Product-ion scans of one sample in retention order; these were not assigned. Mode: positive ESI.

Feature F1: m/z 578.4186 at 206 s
[184.073, 100] [518.265, 76] [518.369, 57] [524.438, 19].

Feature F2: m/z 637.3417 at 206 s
[165.031, 4] [165.054, 1] [217.023, 1] [297.122, 3] [353.188, 10] [446.905, 1] [525.205, 2] [525.226, 4] [581.276, 12] [581.306, 1] [637.337, 100].

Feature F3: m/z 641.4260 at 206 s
[219.175, 100] [219.201, 2] [624.392, 7] [641.421, 90].

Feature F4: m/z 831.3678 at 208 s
[195.037, 31] [441.993, 4] [595.259, 5] [619.012, 8] [637.335, 9] [637.358, 16] [813.016, 3] [813.038, 9] [831.374, 100].

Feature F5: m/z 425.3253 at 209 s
[127.092, 16] [195.033, 44] [324.237, 100] [365.197, 53].

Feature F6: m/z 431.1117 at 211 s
[114.951, 1] [116.969, 18] [134.979, 1] [152.988, 2] [195.036, 58] [237.083, 100] [371.060, 2] [431.111, 13].

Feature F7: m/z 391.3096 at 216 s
[71.087, 3] [113.136, 4] [116.969, 6] [149.023, 100] [167.032, 16] [195.036, 21] [196.039, 10] [197.041, 10] [261.142, 1] [279.160, 13] [373.066, 4] [373.082, 4].

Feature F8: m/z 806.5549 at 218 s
[184.074, 17] [662.448, 4] [706.447, 4] [806.552, 100].

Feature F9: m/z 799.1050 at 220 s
[217.018, 45] [393.051, 3] [409.762, 1] [411.046, 100] [585.213, 2] [587.057, 38] [604.931, 1] [605.072, 35] [605.109, 2] [780.966, 2] [781.081, 19] [781.117, 5] [799.098, 20].

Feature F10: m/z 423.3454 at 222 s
[423.173, 11] [423.234, 21] [423.337, 100] [423.377, 5].

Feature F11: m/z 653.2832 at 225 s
[329.101, 5] [429.034, 8] [541.152, 9] [541.175, 7] [597.217, 44] [653.281, 100].

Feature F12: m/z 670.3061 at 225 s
[541.140, 23] [597.215, 21] [619.016, 4] [653.290, 100] [653.345, 22] [670.299, 27].

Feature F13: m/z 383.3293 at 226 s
[323.225, 14] [383.329, 100].

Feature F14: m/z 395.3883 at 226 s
[69.077, 9] [71.090, 10] [98.941, 23] [109.100, 6] [121.099, 4] [140.985, 13] [201.045, 94] [232.990, 6] [255.225, 12] [377.380, 33] [395.391, 100].

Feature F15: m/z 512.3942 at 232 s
[111.082, 2] [123.116, 5] [153.052, 2] [157.048, 6] [167.074, 25] [189.164, 7] [223.135, 10] [277.186, 5] [318.224, 6] [333.313, 6] [333.330, 9] [335.330, 3] [335.344, 9] [343.299, 12] [363.325, 16] [379.352, 58] [381.337, 3] [389.332, 6] [389.361, 10] [397.255, 6] [421.365, 69] [421.385, 10] [423.379, 7] [431.343, 7] [435.344, 3] [449.372, 17] [467.379, 57] [477.351, 33] [477.382, 4] [495.365, 62] [495.380, 27] [512.388, 100].

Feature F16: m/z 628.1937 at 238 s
[207.032, 9] [223.063, 47] [266.999, 8] [281.054, 31] [297.079, 14] [339.051, 7] [341.015, 22] [355.070, 90] [355.092, 5] [371.101, 100] [429.086, 12] [445.115, 27] [445.154, 8] [593.145, 6] [611.150, 13] [628.192, 53].

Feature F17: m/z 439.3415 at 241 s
[57.070, 4] [57.079, 1] [97.104, 16] [109.102, 21] [123.078, 6] [127.079, 6] [149.130, 2] [151.078, 3] [163.149, 9] [177.161, 7] [315.306, 10] [333.315, 32] [335.336, 10] [351.328, 39] [361.309, 31] [395.345, 18] [439.336, 100].

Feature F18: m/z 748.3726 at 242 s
[294.094, 4] [340.127, 1] [350.151, 1] [353.183, 3] [378.178, 2] [542.215, 11] [748.370, 100].

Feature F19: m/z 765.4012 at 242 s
[580.523, 5] [748.368, 100] [765.408, 35].

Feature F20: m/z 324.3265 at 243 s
[55.056, 7] [67.055, 10] [69.074, 2] [86.068, 4] [97.103, 11] [116.969, 3] [130.172, 3] [137.136, 5] [149.135, 2] [163.147, 3] [195.034, 6] [282.187, 14] [289.283, 2] [289.297, 7] [307.295, 25] [307.315, 5] [324.324, 100].

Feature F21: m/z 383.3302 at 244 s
[83.085, 4] [339.004, 3] [365.318, 23] [383.327, 100].

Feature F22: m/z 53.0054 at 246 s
[53.007, 100].

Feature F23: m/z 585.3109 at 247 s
[116.967, 19] [134.978, 7] [195.034, 100].

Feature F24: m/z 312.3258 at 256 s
[57.074, 2] [74.099, 2] [118.087, 62] [127.085, 2] [211.104, 1] [252.025, 1] [295.182, 3] [295.232, 3] [312.326, 100].

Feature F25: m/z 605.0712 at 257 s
[217.019, 100] [411.015, 4] [411.044, 85] [484.978, 1] [587.046, 9] [587.069, 8] [605.076, 29].

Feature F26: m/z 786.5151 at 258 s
[59.064, 8] [184.072, 27] [185.080, 2] [207.998, 3] [441.979, 1] [768.513, 4] [786.518, 100].

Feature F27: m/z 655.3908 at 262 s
[116.968, 11] [195.038, 100] [199.765, 3] [551.218, 6] [582.238, 38] [638.307, 81].

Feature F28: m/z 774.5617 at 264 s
[184.072, 24] [185.074, 2] [756.552, 57] [774.559, 100].

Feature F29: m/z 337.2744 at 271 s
[84.080, 16] [123.123, 29] [127.093, 29] [152.042, 32] [277.028, 100] [303.310, 90].

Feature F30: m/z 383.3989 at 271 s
[95.083, 33] [157.100, 13] [383.399, 100].

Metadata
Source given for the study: Homo sapiens/Rattus norvegicus
Method: QTOF positive mode
Data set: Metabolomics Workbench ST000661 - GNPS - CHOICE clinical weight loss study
